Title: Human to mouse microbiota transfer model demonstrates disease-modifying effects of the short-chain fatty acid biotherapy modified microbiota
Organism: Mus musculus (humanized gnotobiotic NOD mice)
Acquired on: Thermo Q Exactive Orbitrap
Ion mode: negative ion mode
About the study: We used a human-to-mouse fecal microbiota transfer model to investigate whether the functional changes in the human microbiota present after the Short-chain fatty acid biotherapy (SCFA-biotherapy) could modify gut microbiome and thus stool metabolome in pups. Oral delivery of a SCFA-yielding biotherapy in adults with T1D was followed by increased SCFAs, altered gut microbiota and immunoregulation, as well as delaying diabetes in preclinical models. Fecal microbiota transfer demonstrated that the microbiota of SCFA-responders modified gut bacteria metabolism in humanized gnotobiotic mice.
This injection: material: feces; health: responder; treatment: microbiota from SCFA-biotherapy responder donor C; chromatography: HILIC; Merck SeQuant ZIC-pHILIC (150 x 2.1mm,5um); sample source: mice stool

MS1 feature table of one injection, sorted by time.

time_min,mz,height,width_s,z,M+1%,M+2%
5.28,163.040,7.5e5,65,-,-,-
5.28,285.113,4.3e5,14,-,-,-
5.28,193.051,4.3e5,60,-,-,-
5.28,164.071,3.0e5,13,-,-,-
5.28,202.108,2.8e5,12,-,-,-
5.30,225.088,6.2e5,26,-,-,-
5.30,284.077,4.8e5,20,-,-,-
5.30,363.145,4.1e5,22,-,-,-
5.30,243.051,4.1e5,68,-,-,-
5.30,215.093,3.8e5,33,-,-,-
5.30,393.082,3.8e5,11,-,-,-
5.30,153.056,2.9e5,6,-,-,-
5.31,323.077,2.3e6,81,-,-,-
5.31,405.049,5.9e5,68,-,-,-
5.31,236.092,3.7e5,27,-,-,-
5.31,334.093,3.6e5,14,-,-,-
5.31,372.215,3.4e5,9,-,-,-
5.31,273.098,3.2e5,26,-,-,-
5.31,247.155,3.0e5,22,-,-,-
5.31,373.186,2.5e5,7,-,-,-
5.31,316.083,2.4e5,5,-,-,-
5.31,348.165,2.4e5,9,-,-,-
5.33,228.132,1.2e6,56,-,-,-
5.33,230.103,4.6e5,21,-,-,-
5.33,96.970,4.1e5,78,-,-,-
5.33,90.971,3.7e5,39,-,-,-
5.33,249.042,3.2e5,9,-,-,-
5.33,127.076,3.0e5,10,-,-,-
5.33,197.082,3.0e5,28,-,-,-
5.33,267.099,2.8e5,6,-,-,-
5.34,94.980,1.5e6,74,-,-,-
5.34,475.370,8.8e5,50,-,-,-
5.34,190.054,6.5e5,71,-,-,-
5.34,301.056,5.9e5,39,-,-,-
5.34,308.077,4.1e5,61,-,-,-
5.34,354.119,3.2e5,17,-,-,-
5.34,248.058,3.2e5,19,-,-,-
5.34,260.093,3.0e5,10,-,-,-
5.34,620.424,2.5e5,23,-,-,-
5.36,252.135,5.0e5,29,-,-,-
5.36,299.056,4.5e5,59,-,-,-
5.36,285.098,3.2e5,43,-,-,-
5.36,380.099,3.1e5,46,-,-,-
5.36,277.121,3.0e5,22,-,-,-
5.36,305.105,2.7e5,8,-,-,-
5.36,161.045,2.6e5,23,-,-,-
5.36,208.098,2.4e5,11,-,-,-
5.37,180.066,6.3e5,31,-,-,-
5.37,197.118,2.6e5,5,-,-,-
5.37,327.121,2.4e5,8,-,-,-
5.39,260.114,7.1e5,59,-,-,-
5.39,266.067,4.4e5,28,-,-,-
5.39,143.108,2.6e5,28,-,-,-
5.39,476.224,2.6e5,6,-,-,-
5.40,131.071,1.8e6,49,-,-,-
5.40,169.098,3.4e5,55,-,-,-
5.40,263.070,3.3e5,17,-,-,-
5.42,407.148,3.0e5,5,-,-,-
5.42,346.094,2.5e5,12,-,-,-
5.43,302.172,4.8e5,26,-,-,-
5.43,181.069,4.1e5,21,-,-,-
5.43,164.035,3.0e5,25,-,-,-
5.43,202.075,2.9e5,5,-,-,-
5.45,517.353,5.4e5,47,-,-,-
5.45,136.077,3.1e5,70,-,-,-
5.45,119.050,2.9e5,15,-,-,-
5.46,172.098,3.4e5,22,-,-,-
5.46,207.067,3.3e5,62,-,-,-
5.46,282.111,2.5e5,6,-,-,-
5.48,333.191,2.8e5,45,-,-,-
5.48,290.068,2.6e5,16,-,-,-
5.48,272.162,2.4e5,7,-,-,-
5.49,125.900,5.8e5,51,-,-,-
5.49,223.109,4.8e5,50,-,-,-
5.49,250.108,2.4e5,9,-,-,-
5.51,215.048,1.4e6,81,-,-,-
5.51,359.124,3.1e5,24,-,-,-
5.51,365.086,2.3e5,5,-,-,-
5.52,225.161,3.0e5,18,-,-,-
5.54,271.082,6.5e5,44,-,-,-
5.54,174.097,2.5e5,6,-,-,-
5.55,277.072,3.4e5,50,-,-,-
5.57,256.118,1.4e6,66,-,-,-
5.57,191.056,3.1e5,14,-,-,-
5.57,368.135,2.8e5,8,-,-,-
5.57,265.120,2.7e5,6,-,-,-
5.57,249.042,2.4e5,7,-,-,-
5.57,372.215,2.3e5,7,-,-,-
5.58,231.135,4.4e5,59,-,-,-
5.58,268.033,3.8e5,59,-,-,-
5.58,153.019,3.0e5,59,-,-,-
5.58,248.057,2.9e5,39,-,-,-
5.58,279.123,2.4e5,5,-,-,-
5.58,301.002,2.3e5,24,-,-,-
5.60,288.156,3.0e5,48,-,-,-
5.60,227.138,2.5e5,40,-,-,-
5.60,305.067,2.4e5,48,-,-,-
5.61,271.132,3.2e5,28,-,-,-
5.61,584.356,3.1e5,19,-,-,-
5.61,243.171,2.4e5,6,-,-,-
5.63,267.030,1.8e6,69,-,-,-
5.63,305.126,7.6e5,12,2,29,-
5.63,187.097,2.7e5,8,-,-,-
5.63,501.357,2.7e5,63,-,-,-
5.63,354.118,2.5e5,25,-,-,-
5.65,255.066,1.2e6,67,-,-,-
5.65,279.051,3.2e5,38,-,-,-
5.65,344.216,2.8e5,15,-,-,-
5.65,427.233,2.4e5,8,-,-,-
5.65,262.108,2.3e5,8,-,-,-
5.66,295.609,8.9e5,9,-,-,-
5.66,233.093,2.7e5,49,-,-,-
5.66,175.097,2.4e5,10,-,-,-
5.66,225.161,2.3e5,12,-,-,-
5.68,287.128,3.7e5,51,-,-,-
5.68,206.046,2.9e5,14,-,-,-
5.68,637.307,2.8e5,14,-,-,-
5.68,365.086,2.6e5,42,-,-,-
5.68,265.036,2.6e5,37,-,-,-
5.69,170.082,4.1e5,31,-,-,-
5.69,285.112,3.3e5,25,-,-,-
5.69,365.233,3.0e5,29,-,-,-
5.69,207.012,3.0e5,30,-,-,-
5.69,261.076,2.6e5,27,-,-,-
5.69,376.997,2.6e5,14,-,-,-
5.69,277.121,2.6e5,11,-,-,-
5.69,304.118,2.6e5,6,-,-,-
5.69,323.161,2.6e5,33,-,-,-
5.71,247.119,8.6e5,68,-,-,-
5.71,267.123,4.4e5,46,-,-,-
5.71,229.156,3.8e5,27,-,-,-
5.71,202.018,2.8e5,38,-,-,-
5.71,278.067,2.5e5,15,-,-,-
5.71,596.240,2.3e5,5,-,-,-
5.72,201.124,6.6e5,57,-,-,-
5.72,297.061,5.7e5,65,-,-,-
5.72,597.145,4.3e5,64,-,-,-
5.72,298.069,4.2e5,57,-,-,-
5.72,540.255,3.8e5,8,-,-,-
5.72,261.135,3.0e5,19,-,-,-
5.72,237.060,2.4e5,12,-,-,-
5.74,179.035,1.4e6,87,-,-,-
5.74,279.099,2.7e5,4,-,-,-
5.74,320.078,2.5e5,44,-,-,-
5.74,381.228,2.4e5,24,-,-,-
5.75,324.080,4.1e5,66,-,-,-
5.75,101.024,3.0e5,55,-,-,-
5.77,164.072,2.3e5,35,-,-,-
5.78,166.055,1.1e6,109,-,-,-
5.78,366.119,2.8e5,43,-,-,-
5.80,144.045,6.7e5,71,-,-,-
5.80,222.088,3.6e5,36,-,-,-
5.80,287.023,3.5e5,56,-,-,-
5.80,290.068,2.3e5,17,-,-,-
5.81,355.151,2.9e5,24,-,-,-
5.81,361.092,2.7e5,31,-,-,-
5.83,121.058,3.0e5,41,-,-,-
5.84,243.125,1.1e6,43,-,-,-
5.84,271.030,2.9e5,26,-,-,-
5.84,219.124,2.7e5,37,-,-,-
5.86,273.098,2.3e5,46,-,-,-
5.87,137.061,4.3e5,73,-,-,-
5.89,184.061,1.6e6,59,-,-,-
5.90,123.045,3.3e5,72,-,-,-
5.92,202.108,2.6e5,27,-,-,-
5.93,381.191,4.3e5,22,-,-,-
5.95,288.055,3.1e5,16,-,-,-
5.95,288.087,2.8e5,20,-,-,-
5.96,249.042,2.8e5,20,-,-,-
5.98,106.041,1.0e6,5,-,-,-
5.98,307.084,3.3e5,15,-,-,-
5.99,189.077,5.4e5,65,-,-,-
5.99,119.050,2.7e5,15,-,-,-
5.99,302.148,2.3e5,13,-,-,-
6.04,307.072,6.3e5,44,-,-,-
6.04,323.140,2.5e5,11,-,-,-
6.05,279.099,2.5e5,26,-,-,-
6.07,524.299,4.1e5,25,-,-,-
6.07,283.063,3.5e5,32,-,-,-
6.07,141.056,2.8e5,47,-,-,-
6.08,174.023,2.3e5,20,-,-,-
6.10,152.035,2.3e5,33,-,-,-
6.12,112.985,1.5e6,69,-,-,-
6.12,182.082,3.2e5,35,-,-,-
6.12,188.093,3.1e5,42,-,-,-
6.12,351.108,2.5e5,50,-,-,-
6.13,203.056,5.6e5,50,-,-,-
6.15,273.065,5.7e5,67,-,-,-
6.15,343.102,4.0e5,70,-,-,-
6.16,237.040,1.4e6,77,-,-,-
6.16,183.066,3.9e5,65,-,-,-
6.16,247.082,2.7e5,54,-,-,-
6.16,311.103,2.4e5,42,-,-,-
6.18,164.035,3.3e5,29,-,-,-
6.18,263.070,2.6e5,17,-,-,-
6.19,191.056,2.7e5,44,-,-,-
6.19,275.077,2.5e5,33,-,-,-
6.21,197.082,2.3e5,32,-,-,-
6.22,269.015,3.0e5,17,-,-,-
6.27,100.985,2.2e6,139,-,-,-
